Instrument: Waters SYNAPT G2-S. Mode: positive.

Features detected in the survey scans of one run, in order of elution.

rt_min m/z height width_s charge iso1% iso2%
10.77 462.7042 4.6e3 43 - - -
10.86 475.1691 1.1e4 18 - - -
10.86 191.1065 9.8e3 13 - - -
10.86 551.1975 3.2e3 22 - - -
10.86 538.2440 2.8e3 52 - - -
10.92 762.3953 1.0e4 18 - - -
10.92 445.2562 8.3e3 61 1 36 -
10.92 576.2343 6.0e3 22 - - -
10.92 467.2764 5.8e3 31 - - -
10.92 473.2870 5.3e3 47 - - -
10.92 407.2051 3.2e3 34 - - -
10.98 673.2275 1.2e4 36 - - -
10.98 534.2467 1.0e4 16 - - -
10.98 523.2660 3.3e3 22 - - -
11.07 474.3261 8.0e3 78 - - -
11.07 323.2360 6.9e3 27 - - -
11.07 643.3432 6.7e3 36 - - -
11.07 377.2826 6.6e3 64 - - -
11.07 275.1997 5.7e3 18 - - -
11.13 299.1995 1.2e4 23 - - -
11.13 247.1686 1.1e4 22 - - -
11.13 269.1894 1.1e4 36 - - -
11.13 375.3028 1.0e4 22 - - -
11.13 105.0701 1.0e4 48 - - -
11.13 287.1995 9.4e3 43 - - -
11.13 459.3079 8.3e3 48 - - -
11.13 191.1431 8.3e3 39 - - -
11.13 659.3364 8.2e3 39 - - -
11.13 351.2670 7.8e3 34 - - -
11.13 121.1015 7.2e3 64 - - -
11.13 425.2108 7.1e3 27 - - -
11.13 117.0701 6.8e3 31 - - -
11.13 107.0859 6.0e3 73 - - -
11.13 233.1531 5.8e3 52 - - -
11.13 163.1484 5.2e3 73 - - -
11.13 187.1117 4.3e3 88 - - -
11.13 305.2246 4.0e3 22 - - -
11.13 201.1270 4.0e3 83 - - -
11.22 127.0544 7.0e3 79 - - -
11.22 657.3212 6.7e3 23 - - -
